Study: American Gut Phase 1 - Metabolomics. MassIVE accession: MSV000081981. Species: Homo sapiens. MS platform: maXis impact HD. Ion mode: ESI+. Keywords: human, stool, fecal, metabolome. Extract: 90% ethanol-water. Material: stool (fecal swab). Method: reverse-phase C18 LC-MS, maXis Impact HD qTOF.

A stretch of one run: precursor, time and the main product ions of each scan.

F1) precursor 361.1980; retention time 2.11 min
200.092 8
200.128 100
212.093 11
218.140 19
229.152 10
307.160 7
325.172 36
326.181 9
343.186 51
361.197 54

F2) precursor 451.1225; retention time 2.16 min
127.040 10
147.108 10
174.998 12
301.022 12
301.164 10
334.131 11
413.195 14
448.149 11
449.112 10
451.122 100

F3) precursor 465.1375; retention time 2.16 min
120.082 12
169.062 12
217.091 14
278.124 12
283.174 18
345.966 12
462.189 21
462.560 13
463.243 12
465.142 100

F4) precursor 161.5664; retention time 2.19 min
100.990 27
104.029 8
113.035 24
126.042 49
135.050 29
137.010 6
139.052 100
143.973 7
145.017 17
148.056 58

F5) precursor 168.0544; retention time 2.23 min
84.956 3
97.029 2
117.034 4
122.041 3
126.044 15
133.021 2
139.053 17
148.053 5
155.048 5
168.054 100

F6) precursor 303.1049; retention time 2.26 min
124.120 17
130.066 48
166.979 21
189.148 18
210.013 15
242.138 14
253.065 16
273.081 23
301.183 18
303.107 100

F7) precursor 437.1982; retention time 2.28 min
225.092 4
267.038 4
269.083 4
274.006 5
305.158 6
349.181 11
395.029 4
417.186 4
435.174 5
437.200 100

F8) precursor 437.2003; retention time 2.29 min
133.087 4
156.101 5
237.805 6
305.156 10
322.113 5
349.181 20
357.119 5
391.120 6
435.142 6
437.201 100

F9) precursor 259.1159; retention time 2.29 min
132.105 8
139.005 8
155.034 8
213.060 9
232.033 7
233.016 8
235.048 12
254.133 7
254.993 8
259.115 100

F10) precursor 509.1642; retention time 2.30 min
145.052 8
184.073 10
221.016 7
300.910 7
327.203 16
349.182 15
451.998 6
507.156 9
507.530 7
509.161 100

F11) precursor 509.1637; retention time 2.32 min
89.057 6
181.101 5
193.040 5
317.112 6
322.198 5
327.207 7
428.139 5
429.174 8
507.195 5
509.162 100

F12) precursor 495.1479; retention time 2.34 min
188.049 4
195.062 4
216.149 4
217.095 4
251.091 4
375.193 10
376.198 6
393.214 4
493.172 5
495.149 100

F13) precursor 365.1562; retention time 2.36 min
305.156 7
363.163 100
365.157 91

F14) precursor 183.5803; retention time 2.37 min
97.967 5
126.041 16
135.046 9
139.052 45
148.059 18
159.967 10
161.066 100
162.069 6
163.028 16
181.037 22

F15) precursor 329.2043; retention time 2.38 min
89.059 100
90.062 5
133.085 94
134.090 9
177.112 42
178.115 7
221.138 8
239.148 8
283.174 8
327.201 96

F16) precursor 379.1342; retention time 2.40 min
207.055 10
221.071 5
251.082 6
277.097 9
291.115 5
319.139 27
320.135 10
321.131 6
377.142 100
379.132 75

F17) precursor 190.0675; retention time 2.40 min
91.025 3
126.043 5
139.053 9
145.017 4
148.047 3
161.064 31
168.054 9
174.092 3
181.043 3
190.069 100

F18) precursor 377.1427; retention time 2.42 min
86.098 1
135.086 2
138.066 2
166.122 1
200.130 2
261.135 2
301.111 2
319.137 10
375.142 1
377.142 100

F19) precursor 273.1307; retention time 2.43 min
116.086 11
122.061 8
128.060 14
147.042 9
155.079 8
188.071 10
229.168 12
239.980 9
252.060 9
273.131 100

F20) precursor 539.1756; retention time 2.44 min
128.072 3
229.132 3
237.073 3
239.092 6
330.161 3
371.018 3
419.225 13
437.100 3
537.191 4
539.175 100

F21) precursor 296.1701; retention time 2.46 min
87.043 26
89.059 29
103.040 54
120.082 16
131.067 17
175.096 25
177.111 18
251.151 31
279.143 93
296.167 100

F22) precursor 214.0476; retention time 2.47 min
113.036 10
126.053 10
147.023 9
181.121 9
189.050 14
191.063 18
195.077 12
205.143 6
207.909 11
214.049 100

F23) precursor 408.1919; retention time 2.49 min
152.067 3
203.788 5
243.152 4
275.117 4
277.099 4
305.155 7
319.134 8
363.164 11
364.173 7
408.190 100

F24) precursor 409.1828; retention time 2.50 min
363.162 4
407.188 100
409.183 98

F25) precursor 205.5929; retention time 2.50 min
126.043 8
139.052 11
145.017 15
148.058 15
161.065 73
163.027 22
181.039 20
183.078 100
189.046 20
196.088 7

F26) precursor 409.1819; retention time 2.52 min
349.184 9
407.188 100
409.184 32

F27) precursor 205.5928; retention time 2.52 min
89.060 6
100.990 5
139.052 14
145.017 19
148.060 6
161.064 80
163.028 29
181.039 13
183.077 100
189.041 19

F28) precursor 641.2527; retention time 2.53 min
89.059 14
133.086 18
156.011 9
177.112 8
271.031 9
371.227 100
372.231 19
373.235 3

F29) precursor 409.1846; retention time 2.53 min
349.183 10
407.189 100
409.189 12

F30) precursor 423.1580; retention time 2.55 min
363.166 17
421.169 100
423.160 64

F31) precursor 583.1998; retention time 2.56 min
215.142 3
382.173 3
415.046 3
463.247 10
464.267 3
481.265 7
482.272 5
483.273 12
581.301 4
583.199 100

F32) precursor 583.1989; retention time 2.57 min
125.001 6
463.258 17
481.265 14
482.266 8
483.172 6
483.268 16
504.085 7
567.278 14
568.283 9
583.200 100

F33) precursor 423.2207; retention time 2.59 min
122.059 4
177.070 4
190.082 4
192.076 5
248.133 5
363.159 8
399.026 4
400.996 5
421.172 27
423.220 100

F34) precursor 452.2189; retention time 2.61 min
205.107 3
305.154 4
322.042 4
349.186 3
350.185 6
363.156 7
407.188 13
408.192 4
449.981 3
452.219 100

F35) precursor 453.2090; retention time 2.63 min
393.210 8
451.215 100
453.212 51

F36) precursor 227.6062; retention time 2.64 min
139.052 12
145.018 18
161.064 65
163.028 43
181.038 18
183.077 68
189.043 19
205.093 100
207.055 59
225.066 14

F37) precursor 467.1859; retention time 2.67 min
86.095 3
321.010 3
407.192 20
465.193 100
467.187 50

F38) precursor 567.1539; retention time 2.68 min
193.118 14
223.028 35
238.017 20
241.038 63
253.036 23
271.047 60
272.057 18
389.083 14
401.096 100
419.099 43

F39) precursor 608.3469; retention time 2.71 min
89.058 55
133.086 41
177.116 14
321.080 11
371.234 11
442.827 11
459.280 58
481.263 13
540.496 13
608.353 100

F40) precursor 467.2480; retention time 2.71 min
95.922 10
131.054 8
163.041 9
242.092 8
332.023 8
453.188 11
464.295 9
465.194 27
465.291 9
467.250 100

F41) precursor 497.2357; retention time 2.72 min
495.242 69
497.237 100

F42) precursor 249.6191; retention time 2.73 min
145.016 15
161.064 27
163.028 17
181.040 11
183.079 17
189.044 10
205.092 26
207.053 37
227.105 100
233.070 20

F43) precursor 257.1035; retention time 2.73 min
138.032 14
147.039 41
160.045 9
179.001 11
182.059 15
204.070 21
205.016 15
235.090 10
249.043 10
257.103 100

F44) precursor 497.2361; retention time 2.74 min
437.235 10
495.241 100
497.237 44

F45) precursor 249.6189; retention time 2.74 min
145.014 14
161.064 37
163.028 27
174.071 15
183.077 28
189.045 13
205.092 34
207.053 38
227.104 100
233.070 22

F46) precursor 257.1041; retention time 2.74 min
116.968 13
138.033 18
147.038 62
148.043 15
160.045 19
182.059 41
204.072 15
235.090 30
249.043 15
257.104 100

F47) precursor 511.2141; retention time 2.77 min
393.211 5
451.218 11
509.219 100
511.213 37

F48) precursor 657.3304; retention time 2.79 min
89.059 2
225.080 1
382.113 2
525.283 5
526.293 3
527.296 1
569.314 3
637.302 2
654.371 1
657.330 100

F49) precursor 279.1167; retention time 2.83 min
86.094 12
120.079 30
147.039 33
160.045 16
182.056 20
204.073 32
205.015 12
227.100 13
257.099 14
279.115 100

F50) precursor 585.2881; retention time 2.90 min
583.295 79
585.289 100

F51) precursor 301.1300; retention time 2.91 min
89.058 18
138.029 14
147.036 44
160.047 38
179.001 17
182.058 28
183.061 15
204.070 50
249.038 14
301.129 100

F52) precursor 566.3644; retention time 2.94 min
89.059 30
133.085 33
177.112 10
221.139 5
547.332 70
548.336 17
549.336 4
564.359 100
566.363 6

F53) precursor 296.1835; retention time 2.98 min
80.054 21
89.059 100
102.067 28
111.073 8
124.081 22
133.086 89
134.089 8
146.094 8
155.098 23
177.113 36

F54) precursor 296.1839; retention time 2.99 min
80.054 16
89.059 100
102.068 19
111.072 5
124.081 18
133.086 79
134.088 5
146.093 10
155.100 19
177.111 26

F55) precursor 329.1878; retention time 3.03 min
89.059 100
107.072 11
124.081 6
133.084 43
144.078 37
166.090 18
177.112 33
188.103 13
210.114 8
221.137 12

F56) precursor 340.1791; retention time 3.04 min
89.058 2
133.091 1
142.038 1
337.177 1
337.672 1
338.173 4
338.676 2
340.180 100

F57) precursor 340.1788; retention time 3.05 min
89.059 4
133.087 1
144.078 1
177.110 1
188.106 1
232.130 1
337.672 1
338.170 3
338.670 1
340.179 100

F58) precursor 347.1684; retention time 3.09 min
89.059 8
144.078 3
146.095 3
147.039 4
160.046 3
173.076 3
200.141 3
218.105 4
337.280 3
347.169 100

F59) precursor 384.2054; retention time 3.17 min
89.059 9
133.085 7
144.077 4
166.091 5
177.113 4
188.103 5
210.117 2
381.698 6
382.204 2
384.206 100

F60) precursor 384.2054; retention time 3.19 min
89.059 8
133.086 7
144.077 2
166.090 3
188.106 4
373.212 2
373.717 2
381.699 6
382.199 3
384.206 100
